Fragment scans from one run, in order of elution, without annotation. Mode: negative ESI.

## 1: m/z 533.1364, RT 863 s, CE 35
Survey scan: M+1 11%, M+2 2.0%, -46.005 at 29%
191.0199, 56 | 297.0696, 5 | 323.2502, 6 | 386.9176, 7 | 399.2595, 12 | 417.4619, 32
428.1865, 11 | 429.1119, 5 | 435.1331, 19 | 451.4067, 16 | 471.2021, 15 | 486.6913, 14
487.3984, 9 | 489.2839, 11 | 494.8875, 12 | 497.1640, 100 | 498.2734, 5 | 514.2210, 6

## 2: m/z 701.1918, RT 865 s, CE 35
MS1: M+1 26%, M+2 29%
341.3808, 3 | 342.1857, 1 | 383.2976, 2 | 414.9825, 3 | 442.9887, 9 | 444.1511, 2
485.1762, 1 | 503.1514, 5 | 539.4404, 1 | 541.3414, 4 | 665.3161, 100 | 666.3369, 68
667.3837, 28 | 685.5471, 1

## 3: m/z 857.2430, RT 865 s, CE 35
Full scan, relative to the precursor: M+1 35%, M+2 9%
393.0153, 25 | 410.9838, 64 | 514.5422, 100 | 649.1120, 47 | 819.4174, 37 | 822.1240, 57

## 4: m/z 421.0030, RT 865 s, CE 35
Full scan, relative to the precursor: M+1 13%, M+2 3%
173.0135, 1 | 191.0694, 100 | 241.0682, 2 | 272.8365, 1 | 316.9854, 5 | 319.9782, 1
374.6728, 1 | 376.1639, 1 | 402.9098, 6

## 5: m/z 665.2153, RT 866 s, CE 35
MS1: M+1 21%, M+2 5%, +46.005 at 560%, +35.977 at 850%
221.1320, 5 | 278.2246, 1 | 281.0706, 1 | 322.8780, 7 | 341.0161, 19 | 383.2170, 100
412.7815, 2 | 425.0449, 2 | 443.0604, 23 | 467.2254, 1 | 472.9970, 3 | 485.2595, 29
503.0912, 3 | 545.1138, 2 | 629.1920, 2

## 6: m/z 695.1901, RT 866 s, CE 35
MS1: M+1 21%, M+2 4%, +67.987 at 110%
303.1358, 31 | 374.1770, 36 | 408.0823, 28 | 465.0219, 70 | 499.1844, 31 | 500.2837, 29
525.3241, 19 | 554.5781, 73 | 560.7873, 19 | 566.1140, 19 | 597.0969, 40 | 617.3301, 24
637.8926, 18 | 648.8081, 16 | 651.0306, 35 | 659.1343, 25 | 676.3619, 53 | 678.4262, 100

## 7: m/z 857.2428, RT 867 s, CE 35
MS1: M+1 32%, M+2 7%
515.2198, 7 | 821.4971, 100

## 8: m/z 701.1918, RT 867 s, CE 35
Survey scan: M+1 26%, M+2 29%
341.0551, 3 | 383.2762, 2 | 442.9309, 4 | 444.0229, 1 | 485.1588, 2 | 503.0682, 4
504.1661, 1 | 540.3415, 3 | 541.2743, 4 | 665.3046, 100 | 666.2706, 74 | 667.2814, 26

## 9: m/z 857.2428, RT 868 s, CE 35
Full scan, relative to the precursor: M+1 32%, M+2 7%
352.8884, 71 | 514.0172, 96 | 515.2465, 50 | 515.9249, 59 | 533.2548, 84 | 649.8174, 77
665.5120, 46 | 668.4976, 100 | 821.9348, 29

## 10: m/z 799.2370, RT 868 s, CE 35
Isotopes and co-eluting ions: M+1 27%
278.9081, 11 | 413.2087, 15 | 415.0996, 12 | 438.9650, 10 | 456.0732, 8 | 456.6887, 18
547.3524, 26 | 591.1730, 12 | 665.1929, 100 | 666.5441, 23 | 667.3444, 17 | 709.3734, 62
760.7483, 11 | 769.6089, 18

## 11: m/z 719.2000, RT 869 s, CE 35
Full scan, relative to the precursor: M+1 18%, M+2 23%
275.1323, 42 | 304.9316, 29 | 341.1651, 18 | 368.2880, 17 | 377.0793, 100 | 437.0394, 94
496.0354, 49 | 497.1768, 53 | 527.1599, 29 | 539.3772, 20 | 556.2001, 14 | 557.1257, 61
615.2347, 27 | 629.4117, 27 | 631.0730, 12 | 651.4625, 26 | 700.1470, 23 | 701.1877, 32

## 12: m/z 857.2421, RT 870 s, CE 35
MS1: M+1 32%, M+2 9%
379.0472, 35 | 390.3487, 20 | 455.4251, 53 | 513.2094, 47 | 514.4677, 100 | 515.1149, 19
539.2900, 70 | 644.3716, 26 | 683.6647, 25 | 688.9966, 31 | 703.1926, 57 | 720.3891, 39
723.1248, 46 | 752.9333, 44 | 765.9317, 89 | 810.5365, 93 | 821.2544, 46

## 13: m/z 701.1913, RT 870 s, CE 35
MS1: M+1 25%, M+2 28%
341.0339, 2 | 383.2542, 2 | 442.9703, 2 | 485.2150, 1 | 503.1262, 2 | 539.1920, 3
665.2587, 100 | 666.3861, 24

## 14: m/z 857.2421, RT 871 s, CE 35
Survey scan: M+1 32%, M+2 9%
514.7651, 15 | 515.8571, 19 | 539.1531, 100 | 574.9865, 23 | 603.2036, 23 | 696.2339, 35
721.0480, 46 | 722.3417, 36 | 814.1608, 36 | 822.5596, 20 | 840.3971, 19

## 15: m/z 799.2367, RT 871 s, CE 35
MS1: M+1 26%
279.8510, 10 | 341.4006, 52 | 368.7550, 14 | 383.0333, 12 | 455.1387, 9 | 457.2815, 15
465.0336, 47 | 539.1578, 9 | 606.7813, 18 | 665.3864, 100 | 666.3640, 11 | 669.5786, 11
701.1842, 24 | 713.0276, 8 | 755.9440, 21 | 761.3182, 30

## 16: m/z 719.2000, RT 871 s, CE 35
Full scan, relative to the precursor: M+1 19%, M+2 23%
305.0460, 15 | 332.0520, 6 | 371.3409, 7 | 377.0928, 100 | 436.3058, 6 | 436.9810, 38
527.0364, 30 | 539.4417, 15 | 545.0158, 5 | 550.9073, 25 | 557.2037, 51 | 558.5367, 10
604.1130, 6 | 619.2680, 14 | 639.4025, 10 | 657.0842, 9 | 674.7265, 7 | 702.3141, 5

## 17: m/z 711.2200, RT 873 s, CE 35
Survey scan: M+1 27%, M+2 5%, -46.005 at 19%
206.9240, 4 | 369.0920, 8 | 512.8326, 2 | 519.0002, 3 | 536.2814, 1 | 565.3071, 1
575.0958, 1 | 577.1990, 1 | 665.3546, 100 | 675.0944, 16 | 678.9101, 2 | 692.9667, 1
693.7217, 1

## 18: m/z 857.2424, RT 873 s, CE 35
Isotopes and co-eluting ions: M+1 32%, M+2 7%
352.0502, 30 | 469.8148, 60 | 512.9854, 27 | 513.8936, 89 | 514.9221, 100 | 657.1100, 23
665.3272, 59 | 668.2783, 20 | 703.7653, 68 | 723.4771, 46 | 741.7344, 18 | 758.8162, 38
778.8330, 55 | 821.3065, 69 | 839.2805, 91

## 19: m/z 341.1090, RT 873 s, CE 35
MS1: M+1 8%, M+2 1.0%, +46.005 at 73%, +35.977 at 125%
100.8534, 6 | 112.9781, 14 | 114.9740, 1 | 118.9062, 15 | 125.0739, 2 | 130.9374, 7
143.0118, 16 | 148.9915, 5 | 160.9996, 21 | 178.9774, 100 | 220.9387, 2 | 241.2022, 2
280.8458, 4

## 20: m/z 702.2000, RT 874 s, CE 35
340.9991, 2 | 383.2968, 2 | 442.9716, 2 | 503.0195, 2 | 539.2012, 4 | 665.2673, 100
666.3326, 34

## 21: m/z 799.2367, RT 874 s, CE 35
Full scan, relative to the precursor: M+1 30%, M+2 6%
542.4990, 88 | 600.4420, 94 | 665.3087, 100 | 667.6323, 24 | 755.7392, 19

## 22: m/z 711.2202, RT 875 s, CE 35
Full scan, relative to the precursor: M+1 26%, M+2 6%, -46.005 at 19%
369.0466, 6 | 519.0546, 4 | 539.2844, 2 | 576.9944, 2 | 579.1638, 2 | 612.9871, 1
652.2239, 2 | 665.3290, 100 | 667.0738, 1 | 675.1830, 3 | 690.2171, 2 | 693.2807, 3

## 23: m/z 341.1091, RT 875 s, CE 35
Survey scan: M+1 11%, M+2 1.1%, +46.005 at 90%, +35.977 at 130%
100.9931, 6 | 112.8834, 18 | 118.9521, 13 | 130.9153, 6 | 143.0478, 19 | 148.9478, 4
160.9986, 22 | 179.0006, 100 | 254.9289, 1 | 280.8803, 5 | 302.9940, 1

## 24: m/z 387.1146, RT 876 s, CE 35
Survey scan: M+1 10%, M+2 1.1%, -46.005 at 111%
191.0656, 1 | 341.1241, 100 | 368.9018, 2

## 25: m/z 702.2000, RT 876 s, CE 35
341.0466, 2 | 383.2458, 1 | 442.9755, 3 | 485.2148, 1 | 503.0808, 2 | 539.2038, 3
665.3149, 100 | 666.2268, 23

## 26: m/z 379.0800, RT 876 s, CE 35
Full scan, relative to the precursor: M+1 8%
179.0617, 1 | 214.9960, 1 | 217.0948, 9 | 341.1704, 100 | 342.1472, 25 | 343.2310, 9

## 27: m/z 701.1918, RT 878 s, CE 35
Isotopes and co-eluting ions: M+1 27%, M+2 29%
341.0915, 2 | 383.2151, 2 | 442.8851, 2 | 485.1705, 1 | 503.0859, 3 | 539.3281, 3
665.2607, 100

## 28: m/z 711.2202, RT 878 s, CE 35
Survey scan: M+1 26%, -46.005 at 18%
307.3181, 2 | 368.9172, 7 | 430.3949, 2 | 519.0770, 3 | 528.3812, 3 | 536.7684, 2
548.1664, 1 | 549.0764, 1 | 571.2573, 1 | 665.2713, 100 | 675.1900, 4 | 690.3821, 2

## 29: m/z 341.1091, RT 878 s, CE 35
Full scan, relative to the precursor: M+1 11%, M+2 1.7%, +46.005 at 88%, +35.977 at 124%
100.9984, 7 | 112.9920, 18 | 115.0254, 1 | 118.9218, 17 | 124.9249, 3 | 130.8511, 7
143.0151, 19 | 148.8530, 4 | 160.9569, 22 | 178.9978, 100 | 281.1007, 2

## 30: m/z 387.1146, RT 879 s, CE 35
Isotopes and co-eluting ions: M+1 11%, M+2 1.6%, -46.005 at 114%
341.1203, 100

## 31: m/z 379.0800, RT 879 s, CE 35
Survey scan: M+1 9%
160.9471, 1 | 216.0353, 2 | 216.9986, 7 | 341.1446, 100 | 342.1339, 26 | 343.1465, 9

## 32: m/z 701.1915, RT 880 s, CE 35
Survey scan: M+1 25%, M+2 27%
341.0398, 2 | 383.2612, 2 | 442.9917, 3 | 485.2490, 2 | 503.1788, 3 | 539.2075, 3
665.2758, 100

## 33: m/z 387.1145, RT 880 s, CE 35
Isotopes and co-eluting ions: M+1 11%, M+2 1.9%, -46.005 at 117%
341.1227, 100

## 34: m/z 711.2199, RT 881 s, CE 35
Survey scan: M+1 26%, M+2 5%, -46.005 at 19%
520.2083, 85 | 666.4677, 100

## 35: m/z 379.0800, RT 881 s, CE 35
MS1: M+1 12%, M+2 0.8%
178.9489, 1 | 215.0224, 2 | 216.2053, 1 | 217.0309, 9 | 341.1736, 100 | 342.1459, 27
343.1947, 10

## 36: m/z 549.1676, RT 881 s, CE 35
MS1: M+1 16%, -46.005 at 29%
206.7810, 3 | 503.3115, 100 | 513.0206, 2

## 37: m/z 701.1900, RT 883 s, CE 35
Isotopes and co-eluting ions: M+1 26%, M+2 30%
341.1008, 2 | 383.2275, 1 | 442.9902, 2 | 485.1677, 1 | 503.1189, 3 | 539.2507, 3
665.2693, 100

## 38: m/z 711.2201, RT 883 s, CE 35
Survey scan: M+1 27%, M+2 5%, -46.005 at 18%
214.0135, 5 | 325.9329, 11 | 370.3151, 14 | 407.1511, 14 | 424.2557, 7 | 519.1536, 12
529.8361, 5 | 533.8706, 23 | 536.9788, 6 | 547.1906, 5 | 578.2243, 12 | 590.4599, 6
665.5611, 32 | 666.3586, 73 | 668.4133, 51 | 676.0500, 100 | 693.8718, 19

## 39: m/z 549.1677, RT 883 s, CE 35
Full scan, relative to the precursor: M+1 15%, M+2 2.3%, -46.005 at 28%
206.8919, 2 | 503.2156, 100 | 513.4922, 1 | 530.9763, 3

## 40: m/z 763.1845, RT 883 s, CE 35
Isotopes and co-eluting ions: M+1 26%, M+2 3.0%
241.1549, 1 | 341.1628, 6 | 383.2269, 8 | 421.1736, 3 | 443.2370, 5 | 485.3118, 2
503.2925, 2 | 572.1567, 2 | 601.1428, 14 | 629.1926, 1 | 665.3256, 100 | 719.3087, 1
725.2260, 2 | 745.3211, 22

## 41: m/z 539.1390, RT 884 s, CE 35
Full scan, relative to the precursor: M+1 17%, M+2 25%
340.9954, 2 | 377.2011, 11 | 503.3046, 100

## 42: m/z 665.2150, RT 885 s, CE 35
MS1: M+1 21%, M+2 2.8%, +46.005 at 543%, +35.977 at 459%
220.9970, 7 | 323.1985, 3 | 341.0988, 36 | 383.2598, 100 | 412.8239, 1 | 425.2746, 1
434.7779, 1 | 442.9966, 18 | 485.1959, 28 | 502.9591, 3 | 545.2955, 1 | 621.0214, 1
629.0009, 2 | 647.1608, 1

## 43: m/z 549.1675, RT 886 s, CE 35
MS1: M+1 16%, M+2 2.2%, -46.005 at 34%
206.8564, 3 | 503.2183, 100 | 512.9370, 1 | 531.0174, 1

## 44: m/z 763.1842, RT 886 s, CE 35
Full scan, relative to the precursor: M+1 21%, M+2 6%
259.0487, 2 | 341.1140, 11 | 383.2931, 8 | 421.0500, 7 | 443.0620, 7 | 467.0240, 1
473.0460, 1 | 485.1699, 7 | 499.3373, 1 | 503.1928, 2 | 601.2473, 12 | 665.3250, 100
699.9259, 3 | 703.2437, 1 | 724.6663, 2 | 725.4434, 2 | 727.0831, 2 | 745.2437, 18

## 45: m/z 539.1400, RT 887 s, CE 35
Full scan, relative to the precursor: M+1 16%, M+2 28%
178.9541, 1 | 323.0493, 1 | 341.0264, 2 | 377.1891, 11 | 492.8987, 1 | 503.2507, 100

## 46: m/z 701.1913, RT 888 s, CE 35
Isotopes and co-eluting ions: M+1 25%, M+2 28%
341.0324, 3 | 383.2803, 3 | 442.9333, 4 | 443.9465, 1 | 485.3360, 2 | 486.2836, 1
503.0827, 3 | 504.0893, 2 | 539.2910, 1 | 540.2770, 3 | 541.2358, 2 | 665.2820, 100
666.2846, 76 | 667.2423, 25

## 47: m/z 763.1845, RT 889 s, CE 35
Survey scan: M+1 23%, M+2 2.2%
221.0798, 1 | 259.2292, 1 | 321.0955, 1 | 341.1895, 14 | 383.2778, 8 | 412.8950, 2
421.1893, 4 | 442.8859, 9 | 485.1221, 4 | 488.5084, 1 | 503.1103, 4 | 594.9908, 2
601.1765, 11 | 665.3439, 100 | 716.8176, 2 | 745.2010, 13

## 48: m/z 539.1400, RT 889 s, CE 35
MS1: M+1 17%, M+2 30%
179.0174, 1 | 340.8875, 2 | 377.2286, 8 | 493.0096, 3 | 494.9451, 2 | 503.2817, 100

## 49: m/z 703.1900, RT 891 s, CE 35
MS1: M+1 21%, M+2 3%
341.0143, 3 | 383.2195, 2 | 442.8847, 3 | 443.9316, 1 | 485.1555, 2 | 503.0120, 4
540.2477, 2 | 541.2642, 4 | 665.3192, 100 | 666.2742, 72 | 667.3012, 24

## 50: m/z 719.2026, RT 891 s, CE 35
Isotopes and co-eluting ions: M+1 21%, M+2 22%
275.2316, 38 | 341.2589, 22 | 346.1785, 18 | 363.2600, 17 | 377.0217, 100 | 437.2336, 76
496.2208, 48 | 497.1749, 72 | 527.1933, 19 | 532.0533, 13 | 539.1388, 28 | 557.1562, 36
614.6193, 12 | 615.2971, 15 | 629.1050, 10 | 645.4713, 10 | 672.8370, 10 | 683.2712, 9

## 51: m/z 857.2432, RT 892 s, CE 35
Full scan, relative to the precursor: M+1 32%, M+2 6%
515.9022, 65 | 538.9736, 30 | 668.3799, 59 | 671.4760, 27 | 680.0094, 53 | 784.8950, 51
822.0930, 100

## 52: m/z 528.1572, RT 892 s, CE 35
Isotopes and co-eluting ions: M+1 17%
185.9367, 85 | 200.0718, 5 | 236.0655, 3 | 245.9079, 11 | 341.2047, 33 | 348.0955, 3
356.2709, 6 | 378.1793, 9 | 385.3343, 3 | 392.1753, 4 | 396.3156, 7 | 424.2698, 8
430.1852, 10 | 466.0778, 4 | 481.8818, 11 | 484.2178, 100 | 491.8531, 14 | 509.5394, 5

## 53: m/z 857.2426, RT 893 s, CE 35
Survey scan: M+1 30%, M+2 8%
626.4076, 12 | 665.4573, 54 | 703.2968, 67 | 759.8550, 8 | 821.3355, 100

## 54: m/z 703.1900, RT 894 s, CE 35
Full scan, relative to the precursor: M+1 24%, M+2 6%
341.0003, 3 | 383.2075, 3 | 442.9206, 4 | 485.1843, 1 | 503.0280, 3 | 504.0784, 1
505.0032, 1 | 540.2194, 1 | 541.2447, 4 | 665.3145, 100 | 666.2889, 71 | 667.4089, 21

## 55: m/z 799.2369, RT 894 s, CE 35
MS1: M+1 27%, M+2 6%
372.9188, 25 | 382.8886, 8 | 428.2526, 17 | 439.4579, 12 | 456.8118, 57 | 612.0475, 32
663.4486, 28 | 665.2909, 100 | 666.3456, 39 | 667.0644, 6 | 673.1697, 7 | 753.1239, 4
754.5491, 9

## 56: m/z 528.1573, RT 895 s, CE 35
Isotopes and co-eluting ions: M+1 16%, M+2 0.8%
185.8210, 59 | 278.0716, 9 | 365.9118, 22 | 484.2432, 100 | 509.9552, 10

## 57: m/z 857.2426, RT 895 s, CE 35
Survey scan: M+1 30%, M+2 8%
472.0161, 94 | 516.0051, 85 | 628.2805, 72 | 752.2280, 100 | 814.1066, 56 | 822.2277, 28
823.4611, 32

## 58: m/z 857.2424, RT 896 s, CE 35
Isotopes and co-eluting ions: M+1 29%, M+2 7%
440.8156, 88 | 485.4544, 16 | 515.1950, 100 | 534.4656, 21 | 665.5436, 79 | 666.3987, 59
669.3865, 40 | 670.0888, 15 | 694.9561, 22 | 722.4374, 63 | 810.7150, 34 | 818.9781, 99

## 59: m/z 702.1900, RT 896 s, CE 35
341.0764, 2 | 383.1526, 2 | 442.9697, 3 | 485.3721, 1 | 503.1516, 2 | 539.2469, 4
665.2748, 100 | 666.2704, 28

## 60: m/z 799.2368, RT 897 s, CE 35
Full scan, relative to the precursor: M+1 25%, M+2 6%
341.3661, 54 | 382.7236, 11 | 536.1940, 21 | 577.0826, 25 | 607.2005, 29 | 633.1213, 39
665.1511, 49 | 666.3161, 31 | 666.9918, 100 | 678.9113, 41 | 707.5698, 9 | 753.0581, 37
763.3893, 19

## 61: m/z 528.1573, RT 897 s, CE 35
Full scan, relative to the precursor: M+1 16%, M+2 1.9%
161.0282, 2 | 185.8606, 75 | 273.8857, 2 | 306.2778, 3 | 336.0712, 4 | 340.2414, 3
341.2841, 29 | 347.3483, 5 | 366.3232, 5 | 398.4525, 5 | 435.1756, 2 | 439.2678, 2
439.9429, 6 | 446.7283, 2 | 467.0209, 2 | 482.2863, 7 | 484.1767, 100 | 492.0825, 16

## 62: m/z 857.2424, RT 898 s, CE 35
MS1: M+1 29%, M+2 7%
502.3952, 61 | 575.9500, 23 | 662.3146, 59 | 666.3298, 27 | 667.1639, 29 | 686.2941, 40
778.3862, 16 | 820.0570, 35 | 821.9809, 100

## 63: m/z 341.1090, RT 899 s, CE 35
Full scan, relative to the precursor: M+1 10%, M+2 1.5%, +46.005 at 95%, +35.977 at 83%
101.0199, 4 | 112.9199, 13 | 119.0024, 14 | 124.9688, 2 | 130.9485, 8 | 143.0122, 19
149.1422, 2 | 160.9849, 23 | 178.9645, 100 | 220.8586, 1 | 281.0634, 5 | 297.0120, 2

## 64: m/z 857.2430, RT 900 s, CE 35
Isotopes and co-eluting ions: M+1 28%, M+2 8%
309.1922, 20 | 311.9212, 18 | 351.8098, 37 | 665.3823, 100 | 667.3068, 17 | 670.4013, 15
797.6064, 37 | 802.8515, 41 | 821.5756, 51 | 839.3318, 55

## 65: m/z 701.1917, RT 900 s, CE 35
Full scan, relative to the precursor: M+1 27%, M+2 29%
341.0588, 2 | 383.2977, 2 | 442.9491, 3 | 503.0759, 3 | 539.2071, 4 | 665.2681, 100
666.2651, 34

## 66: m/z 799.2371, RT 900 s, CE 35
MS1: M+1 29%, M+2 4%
293.3446, 46 | 439.1425, 27 | 517.3243, 55 | 665.2159, 66 | 667.2747, 34 | 753.1192, 37
755.2545, 41 | 780.9728, 100

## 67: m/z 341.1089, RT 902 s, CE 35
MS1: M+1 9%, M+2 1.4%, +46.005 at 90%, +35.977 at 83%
100.9500, 6 | 112.9550, 21 | 118.9978, 15 | 125.0427, 2 | 130.9303, 6 | 143.0328, 30
148.9903, 3 | 160.9646, 22 | 179.0061, 100 | 250.9813, 1 | 280.9975, 1 | 297.0184, 2

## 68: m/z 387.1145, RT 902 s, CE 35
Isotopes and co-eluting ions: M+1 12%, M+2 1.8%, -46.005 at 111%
341.1842, 100

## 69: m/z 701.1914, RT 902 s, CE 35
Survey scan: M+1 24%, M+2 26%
340.9511, 2 | 383.2731, 2 | 443.0808, 2 | 485.2479, 1 | 503.0898, 2 | 539.1732, 3
665.2851, 100 | 666.2354, 33

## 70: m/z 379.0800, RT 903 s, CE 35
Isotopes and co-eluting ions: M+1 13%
215.1233, 2 | 216.0853, 1 | 217.1211, 9 | 275.0827, 1 | 341.1384, 100 | 342.1299, 30
343.1951, 11

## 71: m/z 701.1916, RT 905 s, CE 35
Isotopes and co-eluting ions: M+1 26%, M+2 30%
341.0406, 2 | 383.2713, 2 | 443.0170, 2 | 485.1597, 2 | 503.2200, 3 | 539.2784, 3
665.2630, 100

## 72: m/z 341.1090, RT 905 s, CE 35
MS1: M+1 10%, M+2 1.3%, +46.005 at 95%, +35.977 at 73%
100.9661, 7 | 113.0066, 19 | 118.9518, 16 | 125.1229, 2 | 130.9133, 10 | 143.0205, 21
148.9955, 3 | 160.8533, 17 | 178.9198, 100 | 280.7615, 3

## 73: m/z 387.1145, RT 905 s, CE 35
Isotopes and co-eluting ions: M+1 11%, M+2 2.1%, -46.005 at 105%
341.1979, 100

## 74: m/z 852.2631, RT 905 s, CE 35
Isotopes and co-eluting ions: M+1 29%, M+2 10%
665.3726, 100 | 718.2188, 3 | 808.2704, 13

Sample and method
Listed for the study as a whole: food metagenome, blank sample
Acquired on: LTQ-FT (Thermo Fisher Scientific)
This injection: organism: food metagenome; food: Tofu
Data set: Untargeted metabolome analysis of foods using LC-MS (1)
